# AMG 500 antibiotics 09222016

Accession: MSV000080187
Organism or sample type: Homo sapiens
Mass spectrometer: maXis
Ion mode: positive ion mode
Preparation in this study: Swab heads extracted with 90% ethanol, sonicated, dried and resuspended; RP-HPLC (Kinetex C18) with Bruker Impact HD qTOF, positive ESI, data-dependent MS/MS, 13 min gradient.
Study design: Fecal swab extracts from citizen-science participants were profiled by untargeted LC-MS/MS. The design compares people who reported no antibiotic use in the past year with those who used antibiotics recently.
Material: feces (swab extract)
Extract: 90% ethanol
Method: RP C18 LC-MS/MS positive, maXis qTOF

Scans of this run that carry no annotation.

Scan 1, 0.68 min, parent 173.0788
peak_mz & RA [%] \\
84.9581 & 13 \\
90.9020 & 9 \\
97.0655 & 12 \\
111.0862 & 15 \\
127.0417 & 11 \\
128.1074 & 10 \\
131.9296 & 10 \\
132.0036 & 8 \\
148.0417 & 11 \\
148.9800 & 16 \\
149.9420 & 9 \\
150.0158 & 32 \\
151.0420 & 9 \\
151.1216 & 4 \\
167.9315 & 10 \\
167.9547 & 19 \\
173.0776 & 100 \\

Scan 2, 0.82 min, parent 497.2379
peak_mz & RA [%] \\
109.0680 & 4 \\
133.1041 & 4 \\
143.0811 & 4 \\
146.0571 & 4 \\
159.0303 & 4 \\
195.0357 & 4 \\
213.0719 & 3 \\
219.0523 & 3 \\
223.0632 & 4 \\
239.0439 & 4 \\
270.1201 & 4 \\
290.1658 & 6 \\
298.9512 & 3 \\
329.2625 & 4 \\
331.9695 & 4 \\
336.0690 & 4 \\
361.0655 & 4 \\
398.8608 & 3 \\
422.1141 & 4 \\
428.2786 & 5 \\
437.2330 & 10 \\
448.3164 & 4 \\
453.8631 & 3 \\
461.4402 & 3 \\
477.2340 & 4 \\
494.2698 & 5 \\
495.2415 & 66 \\
497.2404 & 100 \\

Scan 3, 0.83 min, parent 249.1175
peak_mz & RA [%] \\
124.0844 & 12 \\
132.0820 & 9 \\
145.0614 & 3 \\
159.9742 & 13 \\
161.0676 & 11 \\
165.9063 & 6 \\
168.9202 & 8 \\
170.1275 & 9 \\
181.0376 & 6 \\
182.0789 & 9 \\
192.0724 & 10 \\
201.0449 & 10 \\
204.0061 & 9 \\
204.0466 & 12 \\
207.0536 & 22 \\
212.8633 & 8 \\
220.0023 & 12 \\
221.0680 & 6 \\
222.0205 & 6 \\
226.9527 & 8 \\
233.0701 & 15 \\
233.1155 & 12 \\
249.1180 & 100 \\

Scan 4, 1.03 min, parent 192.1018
peak_mz & RA [%] \\
81.0716 & 70 \\
102.9483 & 97 \\
134.0118 & 87 \\
139.9483 & 38 \\
150.0914 & 100 \\
151.0515 & 92 \\
159.8718 & 78 \\
186.9328 & 70 \\

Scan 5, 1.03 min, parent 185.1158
peak_mz & RA [%] \\
74.9509 & 6 \\
81.0684 & 4 \\
87.9424 & 4 \\
95.9751 & 5 \\
98.9647 & 4 \\
112.9768 & 5 \\
114.9661 & 15 \\
115.9734 & 4 \\
117.9806 & 21 \\
126.9679 & 4 \\
127.9707 & 7 \\
131.9721 & 7 \\
135.9905 & 7 \\
138.1047 & 4 \\
140.9717 & 5 \\
142.9631 & 5 \\
143.9566 & 4 \\
149.1342 & 6 \\
151.9622 & 5 \\
154.0630 & 7 \\
158.1481 & 5 \\
160.0559 & 5 \\
160.9708 & 9 \\
167.1086 & 4 \\
179.9538 & 6 \\
179.9778 & 10 \\
182.9809 & 4 \\
185.1168 & 100 \\

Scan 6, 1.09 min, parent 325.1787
peak_mz & RA [%] \\
83.0871 & 25 \\
98.9860 & 13 \\
122.0620 & 13 \\
123.0694 & 10 \\
124.0756 & 13 \\
126.0891 & 11 \\
131.9830 & 12 \\
136.0769 & 50 \\
137.0795 & 14 \\
146.0701 & 13 \\
149.0179 & 13 \\
164.0680 & 100 \\
165.0601 & 12 \\
181.0918 & 12 \\
182.0467 & 14 \\
182.0808 & 78 \\
183.0771 & 16 \\
185.9268 & 19 \\
206.1391 & 10 \\
211.0366 & 15 \\
262.0614 & 14 \\
262.8365 & 17 \\
263.9145 & 19 \\
291.0340 & 12 \\
303.8902 & 13 \\
323.1806 & 14 \\
323.2681 & 18 \\
325.1781 & 10 \\

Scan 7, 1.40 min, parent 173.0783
peak_mz & RA [%] \\
82.0665 & 22 \\
95.0905 & 26 \\
97.9933 & 45 \\
101.9422 & 20 \\
102.9476 & 18 \\
106.0292 & 17 \\
107.9448 & 19 \\
109.0983 & 16 \\
129.0670 & 29 \\
131.9518 & 20 \\
133.9929 & 10 \\
134.0124 & 46 \\
135.9579 & 26 \\
138.0662 & 29 \\
145.0739 & 75 \\
146.9966 & 21 \\
147.0719 & 41 \\
148.9753 & 28 \\
149.9398 & 30 \\
149.9645 & 27 \\
150.0064 & 17 \\
150.0761 & 21 \\
151.9425 & 26 \\
159.0778 & 43 \\
160.9561 & 19 \\
162.0108 & 9 \\
167.9480 & 28 \\
173.0757 & 100 \\

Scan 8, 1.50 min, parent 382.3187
peak_mz & RA [%] \\
149.0237 & 5 \\
152.0695 & 5 \\
156.1369 & 73 \\
175.1525 & 6 \\
176.9817 & 4 \\
180.1050 & 4 \\
180.9996 & 4 \\
183.1486 & 100 \\
184.1543 & 12 \\
198.1205 & 4 \\
210.1160 & 4 \\
222.1121 & 6 \\
248.0483 & 4 \\
249.0555 & 4 \\
256.9301 & 4 \\
278.8672 & 3 \\
291.8664 & 4 \\
293.1411 & 5 \\
293.1917 & 5 \\
297.1132 & 5 \\
304.0190 & 5 \\
319.9102 & 4 \\
321.1295 & 5 \\
331.1891 & 6 \\
332.8230 & 4 \\
340.1878 & 5 \\
349.2150 & 4 \\
350.2222 & 4 \\

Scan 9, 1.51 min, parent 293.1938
peak_mz & RA [%] \\
138.9969 & 22 \\
151.0936 & 21 \\
181.0355 & 30 \\
187.9851 & 20 \\
198.0775 & 26 \\
199.0314 & 29 \\
201.8637 & 18 \\
202.1247 & 20 \\
203.0628 & 27 \\
204.9439 & 25 \\
207.1270 & 34 \\
207.9636 & 21 \\
212.1035 & 33 \\
220.1364 & 100 \\
225.0664 & 25 \\
230.1053 & 86 \\
235.0872 & 26 \\
245.0919 & 21 \\
248.1181 & 96 \\
248.8534 & 29 \\
249.1248 & 42 \\
250.1269 & 33 \\
262.2734 & 19 \\
266.1289 & 27 \\
279.6954 & 40 \\
282.1855 & 19 \\
286.9349 & 19 \\
288.6873 & 25 \\

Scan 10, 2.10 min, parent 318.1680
peak_mz & RA [%] \\
124.0765 & 39 \\
145.0178 & 48 \\
189.9945 & 42 \\
228.1173 & 19 \\
239.9253 & 39 \\
255.0912 & 46 \\
255.2350 & 30 \\
255.8977 & 45 \\
266.9176 & 49 \\
270.8894 & 36 \\
272.1330 & 55 \\
273.0751 & 51 \\
284.9244 & 100 \\
293.8990 & 55 \\
294.1010 & 32 \\
300.8510 & 51 \\
316.1450 & 58 \\

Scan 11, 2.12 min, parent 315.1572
peak_mz & RA [%] \\
89.0619 & 8 \\
111.9680 & 6 \\
118.9968 & 7 \\
144.0726 & 9 \\
149.0425 & 7 \\
150.1288 & 6 \\
163.0236 & 6 \\
168.1022 & 6 \\
173.9964 & 6 \\
174.8979 & 6 \\
177.1115 & 6 \\
186.1012 & 5 \\
189.0497 & 7 \\
192.9100 & 5 \\
207.0625 & 7 \\
210.9204 & 6 \\
245.1091 & 7 \\
251.0719 & 15 \\
252.8687 & 6 \\
263.9150 & 7 \\
273.0164 & 6 \\
281.9137 & 6 \\
291.0163 & 8 \\
293.8989 & 5 \\
296.1624 & 12 \\
313.1134 & 9 \\
313.2124 & 9 \\
315.1574 & 100 \\

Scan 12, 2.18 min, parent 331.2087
peak_mz & RA [%] \\
127.0068 & 14 \\
131.0834 & 12 \\
133.1042 & 7 \\
137.1315 & 7 \\
138.9868 & 9 \\
160.9866 & 8 \\
167.9787 & 4 \\
178.9971 & 12 \\
183.0889 & 11 \\
199.1230 & 8 \\
203.0277 & 8 \\
209.9476 & 8 \\
244.0448 & 7 \\
251.1275 & 8 \\
257.0833 & 8 \\
259.0949 & 10 \\
269.1399 & 12 \\
282.8838 & 9 \\
284.1088 & 9 \\
289.0219 & 11 \\
293.1667 & 10 \\
297.1234 & 13 \\
320.8719 & 11 \\
326.0309 & 9 \\
329.1552 & 9 \\
329.2152 & 9 \\
331.2053 & 100 \\

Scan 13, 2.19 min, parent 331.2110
peak_mz & RA [%] \\
89.0627 & 100 \\
123.0763 & 53 \\
136.9353 & 88 \\
146.0736 & 69 \\
153.0038 & 65 \\
163.9056 & 55 \\
164.0753 & 67 \\
227.1977 & 78 \\
239.0908 & 82 \\
239.1238 & 61 \\
247.0544 & 94 \\
248.0306 & 65 \\
251.1027 & 49 \\
254.2267 & 86 \\
274.0312 & 59 \\
283.9231 & 53 \\
286.0241 & 61 \\
290.0395 & 78 \\
296.0345 & 80 \\
297.7068 & 80 \\
301.9194 & 94 \\
306.0131 & 71 \\
306.3003 & 63 \\
311.1773 & 65 \\
312.1226 & 98 \\
327.7197 & 65 \\
328.8451 & 57 \\
329.2045 & 63 \\

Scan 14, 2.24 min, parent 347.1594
peak_mz & RA [%] \\
99.9851 & 14 \\
132.0496 & 12 \\
160.9930 & 15 \\
162.0437 & 16 \\
179.0007 & 35 \\
196.0746 & 13 \\
197.0063 & 17 \\
197.8504 & 13 \\
199.1662 & 14 \\
200.0937 & 19 \\
204.0654 & 26 \\
221.0311 & 15 \\
222.0182 & 13 \\
235.0894 & 13 \\
237.0596 & 14 \\
250.1100 & 14 \\
258.1177 & 13 \\
260.0260 & 15 \\
265.9456 & 13 \\
273.1753 & 19 \\
303.0710 & 18 \\
306.0359 & 19 \\
315.1758 & 14 \\
317.1523 & 13 \\
321.1157 & 14 \\
326.1352 & 14 \\
345.1869 & 18 \\
347.1559 & 100 \\

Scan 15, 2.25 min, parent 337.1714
peak_mz & RA [%] \\
89.0568 & 15 \\
103.0371 & 5 \\
132.0874 & 6 \\
133.0895 & 10 \\
150.0935 & 9 \\
153.1254 & 7 \\
164.0739 & 5 \\
166.0911 & 18 \\
177.1333 & 6 \\
178.0781 & 5 \\
181.0337 & 8 \\
183.0628 & 8 \\
188.1066 & 5 \\
205.0894 & 5 \\
207.0571 & 10 \\
210.1150 & 6 \\
216.1073 & 7 \\
218.1063 & 8 \\
229.2101 & 8 \\
237.1482 & 5 \\
251.0835 & 15 \\
261.9966 & 8 \\
277.1016 & 12 \\
285.0636 & 7 \\
292.0632 & 5 \\
293.0655 & 8 \\
300.9236 & 5 \\
337.1688 & 100 \\

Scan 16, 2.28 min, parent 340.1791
peak_mz & RA [%] \\
80.0558 & 4 \\
89.0587 & 10 \\
102.0729 & 4 \\
124.0758 & 2 \\
133.0911 & 3 \\
134.0904 & 3 \\
143.0106 & 3 \\
167.1069 & 2 \\
168.0742 & 3 \\
169.1273 & 2 \\
182.0824 & 4 \\
191.0488 & 5 \\
199.9903 & 2 \\
205.1053 & 3 \\
209.0832 & 2 \\
218.0574 & 3 \\
223.0435 & 2 \\
246.0948 & 3 \\
251.0504 & 2 \\
264.8712 & 3 \\
288.8983 & 4 \\
292.0618 & 3 \\
299.6898 & 3 \\
313.2118 & 3 \\
322.1202 & 2 \\
328.0851 & 3 \\
338.1741 & 5 \\
340.1792 & 100 \\

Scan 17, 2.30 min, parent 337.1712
peak_mz & RA [%] \\
89.0616 & 14 \\
111.0702 & 15 \\
144.0766 & 14 \\
147.0644 & 16 \\
149.0818 & 14 \\
151.9844 & 12 \\
163.0258 & 21 \\
165.0752 & 18 \\
166.0874 & 14 \\
174.0856 & 14 \\
186.0073 & 14 \\
189.0463 & 13 \\
190.0811 & 15 \\
196.1020 & 13 \\
197.0595 & 17 \\
202.0860 & 17 \\
207.0490 & 26 \\
208.0460 & 19 \\
228.0821 & 15 \\
249.0868 & 18 \\
251.0782 & 13 \\
255.1717 & 12 \\
278.0989 & 14 \\
279.6938 & 17 \\
283.2686 & 13 \\
304.1034 & 16 \\
335.1316 & 14 \\
337.1746 & 100 \\

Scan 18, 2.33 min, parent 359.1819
peak_mz & RA [%] \\
89.0593 & 14 \\
107.0694 & 17 \\
128.0621 & 17 \\
133.0838 & 27 \\
145.0152 & 15 \\
148.1152 & 13 \\
152.9994 & 13 \\
171.0900 & 14 \\
174.0698 & 19 \\
177.1147 & 26 \\
183.0775 & 15 \\
189.0511 & 19 \\
196.0853 & 32 \\
221.1351 & 26 \\
225.0641 & 16 \\
241.1324 & 16 \\
251.0888 & 18 \\
255.8796 & 14 \\
259.1149 & 19 \\
264.1149 & 17 \\
266.0443 & 14 \\
273.1537 & 14 \\
299.1256 & 15 \\
340.0840 & 13 \\
348.8564 & 15 \\
353.0661 & 21 \\
357.2640 & 17 \\
359.1783 & 100 \\

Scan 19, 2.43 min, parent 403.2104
peak_mz & RA [%] \\
87.0439 & 11 \\
89.0610 & 31 \\
110.9213 & 4 \\
122.0650 & 8 \\
124.0775 & 7 \\
131.0753 & 4 \\
133.0884 & 22 \\
144.0778 & 13 \\
147.0942 & 5 \\
156.0821 & 5 \\
166.0893 & 19 \\
177.1164 & 11 \\
182.1055 & 5 \\
188.1042 & 6 \\
195.0949 & 6 \\
199.1021 & 4 \\
207.1248 & 5 \\
210.1206 & 6 \\
221.1378 & 6 \\
222.1397 & 6 \\
276.0654 & 4 \\
283.1682 & 8 \\
329.1573 & 4 \\
383.3432 & 4 \\
400.6774 & 5 \\
401.2150 & 5 \\
401.2845 & 4 \\
403.2104 & 100 \\

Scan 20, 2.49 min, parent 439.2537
peak_mz & RA [%] \\
80.0553 & 12 \\
87.0474 & 22 \\
89.0594 & 100 \\
90.0622 & 8 \\
99.0468 & 5 \\
102.0661 & 9 \\
132.0346 & 7 \\
133.0852 & 92 \\
134.0906 & 10 \\
144.0758 & 35 \\
147.1132 & 7 \\
155.0976 & 24 \\
166.0895 & 24 \\
175.0966 & 8 \\
177.1131 & 72 \\
178.1179 & 11 \\
185.1132 & 6 \\
188.1016 & 25 \\
221.1383 & 14 \\
231.0973 & 5 \\
232.1280 & 9 \\
241.0947 & 6 \\
243.1540 & 10 \\
273.1730 & 6 \\
416.7077 & 5 \\
419.2217 & 5 \\
437.1778 & 7 \\
437.2290 & 14 \\

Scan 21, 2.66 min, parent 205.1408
peak_mz & RA [%] \\
87.0444 & 100 \\
101.0995 & 7 \\
113.0138 & 5 \\
119.0744 & 6 \\
135.0000 & 9 \\
151.1136 & 8 \\
161.0191 & 7 \\
163.0659 & 6 \\
178.1196 & 7 \\
179.0906 & 9 \\
181.9535 & 5 \\
184.9873 & 8 \\
200.0263 & 3 \\
203.0527 & 9 \\

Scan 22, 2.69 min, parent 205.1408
peak_mz & RA [%] \\
87.0448 & 100 \\
87.9696 & 3 \\
98.9071 & 6 \\
107.0579 & 5 \\
119.0522 & 4 \\
122.1007 & 5 \\
128.1141 & 4 \\
135.0018 & 4 \\
148.0494 & 6 \\
153.9471 & 4 \\
162.0309 & 7 \\
178.1197 & 12 \\
189.0440 & 6 \\
194.0451 & 12 \\
196.1402 & 5 \\
203.0445 & 5 \\

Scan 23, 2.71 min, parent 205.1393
peak_mz & RA [%] \\
87.0447 & 100 \\
105.0735 & 9 \\
114.9699 & 12 \\
116.9880 & 8 \\
123.9458 & 9 \\
153.0097 & 13 \\
165.0238 & 19 \\
176.0622 & 8 \\
178.1198 & 11 \\
181.9792 & 10 \\
194.0423 & 18 \\

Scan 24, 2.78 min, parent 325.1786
peak_mz & RA [%] \\
93.0706 & 8 \\
107.0865 & 11 \\
117.0553 & 6 \\
118.9476 & 8 \\
135.1156 & 11 \\
137.1298 & 8 \\
140.0710 & 11 \\
155.0898 & 15 \\
159.1158 & 10 \\
168.0072 & 7 \\
171.1229 & 11 \\
172.0753 & 9 \\
185.0079 & 9 \\
193.0542 & 11 \\
218.1497 & 9 \\
222.8669 & 6 \\
237.0300 & 7 \\
239.1540 & 7 \\
242.1742 & 11 \\
262.1861 & 11 \\
274.2545 & 8 \\
275.0532 & 10 \\
303.0359 & 7 \\
306.1118 & 9 \\
311.1768 & 9 \\
323.1406 & 11 \\
323.2549 & 7 \\
325.1811 & 100 \\

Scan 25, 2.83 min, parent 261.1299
peak_mz & RA [%] \\
87.0440 & 11 \\
112.0363 & 10 \\
123.1155 & 8 \\
137.1022 & 16 \\
140.0776 & 10 \\
155.1061 & 8 \\
170.0948 & 5 \\
175.1144 & 14 \\
225.1499 & 11 \\
238.0613 & 8 \\
256.1281 & 10 \\
261.1292 & 100 \\

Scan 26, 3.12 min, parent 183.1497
peak_mz & RA [%] \\
85.0608 & 5 \\
97.9689 & 14 \\
98.9710 & 9 \\
100.0790 & 11 \\
119.9551 & 7 \\
121.0662 & 17 \\
141.9615 & 12 \\
155.9362 & 11 \\
156.0871 & 6 \\
156.1413 & 100 \\
156.1738 & 12 \\
159.1359 & 16 \\
159.9690 & 11 \\
183.1523 & 67 \\

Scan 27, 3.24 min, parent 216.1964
peak_mz & RA [%] \\
89.0597 & 32 \\
155.1110 & 16 \\
170.1559 & 22 \\
197.1532 & 9 \\
198.1834 & 19 \\
199.1639 & 22 \\
216.1982 & 100 \\

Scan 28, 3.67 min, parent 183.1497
peak_mz & RA [%] \\
81.0710 & 7 \\
156.1404 & 100 \\
166.3723 & 3 \\

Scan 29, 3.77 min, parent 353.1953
peak_mz & RA [%] \\
81.0665 & 7 \\
84.0820 & 6 \\
91.0522 & 7 \\
105.0688 & 10 \\
119.0873 & 6 \\
133.1023 & 6 \\
142.0796 & 10 \\
147.0787 & 9 \\
149.1221 & 8 \\
151.1525 & 11 \\
157.0985 & 13 \\
161.0578 & 5 \\
177.1239 & 6 \\
183.1138 & 9 \\
185.0295 & 11 \\
196.1316 & 9 \\
197.0284 & 9 \\
203.0995 & 6 \\
207.1312 & 7 \\
215.1749 & 8 \\
278.2102 & 7 \\
291.1483 & 8 \\
291.2375 & 11 \\
293.1721 & 41 \\
312.2545 & 11 \\
351.1775 & 14 \\
351.2209 & 8 \\
353.1939 & 100 \\

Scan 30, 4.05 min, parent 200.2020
peak_mz & RA [%] \\
83.0836 & 16 \\
93.0732 & 15 \\
116.1075 & 11 \\
163.1493 & 9 \\
176.9694 & 8 \\
181.1564 & 8 \\
200.1993 & 100 \\
